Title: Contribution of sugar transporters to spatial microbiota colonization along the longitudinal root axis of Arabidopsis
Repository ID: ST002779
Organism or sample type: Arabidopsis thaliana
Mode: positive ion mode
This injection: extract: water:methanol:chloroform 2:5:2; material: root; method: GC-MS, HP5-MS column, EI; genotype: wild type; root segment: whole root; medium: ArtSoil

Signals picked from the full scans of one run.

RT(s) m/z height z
694 117.035 4.3e3 -
694 205.103 3.9e3 -
698 129.070 5.2e3 -
698 247.113 4.1e3 -
698 89.040 4.0e3 -
698 198.054 1.5e4 1
698 156.046 7.5e3 -
698 170.060 5.7e3 1
698 186.057 3.5e3 -
698 288.102 6.5e3 1
698 304.098 5.1e3 -
698 147.171 4.0e3 -
698 73.122 3.7e3 -
700 117.059 3.4e3 -
700 102.066 3.2e3 -
700 118.061 3.2e3 -
700 84.043 1.8e4 1
700 91.052 1.6e4 1
700 250.121 1.3e4 1
700 105.067 1.3e4 1
700 132.078 1.1e4 -
700 146.094 8.4e3 -
700 103.053 7.5e3 -
700 114.071 5.6e3 -
700 104.059 5.5e3 -
700 131.063 4.9e3 -
700 158.062 4.1e3 -
700 102.068 3.4e3 -
700 100.054 3.4e3 -
701 299.066 6.2e3 1
701 159.068 3.6e3 -
701 144.078 3.3e3 -
702 134.041 9.9e3 1
702 184.036 8.3e3 -
702 272.120 6.5e3 1
702 369.107 4.8e3 1
705 117.036 7.9e3 -
705 156.066 3.8e3 -
708 78.022 8.1e3 -
708 131.033 1.0e4 -
708 117.053 8.0e3 -
708 158.077 3.3e3 -
709 130.030 2.2e4 -
709 74.044 2.0e4 -
709 306.144 1.5e4 1
709 131.072 1.5e4 -
709 130.062 1.1e4 -
709 143.060 8.3e3 -
709 205.103 7.7e3 1
709 234.107 7.7e3 1
709 132.079 6.5e3 -
709 118.063 6.3e3 -
709 157.079 4.3e3 -
709 144.054 4.2e3 -
709 100.020 4.2e3 -
709 69.040 4.1e3 -
709 243.093 3.7e3 -
709 87.053 3.3e3 -
709 128.050 9.4e3 -
709 244.079 8.9e3 -
709 100.055 7.8e3 -
709 61.010 7.6e3 -
709 129.040 7.2e3 -
709 215.098 5.9e3 -
709 186.078 5.4e3 -
709 133.013 5.3e3 -
709 72.037 4.8e3 -
709 202.068 4.7e3 -
709 233.109 4.6e3 -
709 141.079 3.9e3 -
709 70.026 3.8e3 -
709 276.125 3.6e3 -
709 142.067 3.2e3 -
709 218.105 5.8e3 -
709 133.046 3.8e3 -
709 217.103 1.3e4 -
709 299.066 3.4e3 1
711 283.052 3.9e3 -
712 210.997 1.2e4 -
714 157.082 3.5e3 -
714 156.081 7.2e3 -
715 342.144 1.1e4 1
715 239.051 9.1e3 1
715 369.071 3.5e3 1
717 244.113 4.5e3 1
718 217.104 1.3e4 1
718 292.130 3.5e3 -
723 101.067 1.2e4 -
723 61.010 8.2e3 -
723 218.104 3.0e4 -
723 204.094 2.7e4 1
723 140.050 2.6e4 1
723 174.091 2.3e4 -
723 258.093 2.2e4 1
723 133.044 1.7e4 -
723 130.073 1.3e4 -
723 221.081 1.3e4 -
723 214.068 1.1e4 1
723 132.030 9.9e3 -
723 245.120 9.8e3 -
723 320.147 9.3e3 -
723 134.041 9.1e3 -
723 72.037 9.0e3 -
723 219.107 8.4e3 -
723 274.123 8.3e3 1
723 202.103 7.5e3 -
723 186.056 7.4e3 -
723 117.033 6.8e3 -
723 112.056 6.0e3 -
723 113.064 5.8e3 -
723 150.048 5.4e3 -
723 276.106 4.9e3 1
723 83.057 4.6e3 -
723 115.076 4.2e3 -
723 175.091 4.1e3 -
723 321.152 4.0e3 -
723 203.101 3.9e3 -
723 103.016 3.9e3 -
723 222.082 3.7e3 -
723 60.027 3.7e3 -
723 220.100 3.7e3 -
723 216.081 3.5e3 -
723 98.042 3.4e3 -
723 244.115 3.2e3 -
723 89.040 3.2e3 -
723 173.087 3.1e3 -
723 131.034 1.9e4 -
723 133.013 1.8e4 -
723 114.070 8.2e3 -
723 189.074 4.2e3 -
723 159.072 4.1e3 -
723 151.039 3.4e3 -
723 332.114 3.3e3 -
724 83.051 4.4e3 -
724 116.051 3.5e3 -
724 217.103 9.4e3 -
724 146.078 5.3e3 -
726 267.081 9.1e3 1
726 223.092 7.1e3 -
726 193.063 3.8e3 1
728 69.068 1.7e4 -
728 97.087 1.2e4 1
728 87.025 5.3e3 -
728 84.074 4.2e3 -
728 121.098 3.8e3 -
729 83.072 2.5e4 -
729 80.048 2.3e4 -
729 108.079 2.3e4 -
729 218.099 2.0e4 1
729 94.064 2.0e4 -
729 67.053 1.6e4 -
729 170.097 1.6e4 1
729 93.067 1.6e4 -
729 134.093 1.3e4 1
729 136.109 1.3e4 -
729 192.117 1.2e4 1
729 81.063 1.1e4 -
729 122.094 1.0e4 1
729 95.081 9.4e3 -
729 91.052 8.8e3 -
729 62.016 8.6e3 -
729 109.086 6.3e3 -
729 63.006 5.3e3 -
729 68.056 5.2e3 -
729 103.054 4.9e3 -
729 153.070 4.3e3 1
729 120.081 3.4e3 -
729 65.038 3.1e3 -
729 185.120 1.3e4 1
729 119.083 4.7e3 -
732 184.037 3.3e3 -
733 217.103 6.2e3 -
733 86.040 5.7e3 -
733 333.130 5.1e3 -
733 100.055 3.4e3 -
733 286.170 3.3e3 1
734 197.106 9.3e3 1
734 89.039 4.9e3 1
735 355.064 3.3e3 1
735 221.082 3.1e3 1
735 226.122 4.1e3 -
735 117.034 9.6e3 -
735 129.036 4.0e3 -
736 257.189 4.9e3 1
736 210.997 4.5e3 1
739 214.194 4.2e3 1
741 591.169 1.2e4 1
741 326.112 5.5e3 -
741 429.082 4.3e3 1
743 149.053 2.4e4 -
743 359.061 1.6e4 1
743 341.017 1.4e4 1
743 131.033 1.4e4 -
743 248.985 1.2e4 -
743 456.986 7.9e3 -
743 404.975 6.7e3 -
743 69.029 5.7e3 -
743 231.121 5.4e3 -
743 250.977 5.3e3 -
743 323.002 5.1e3 -
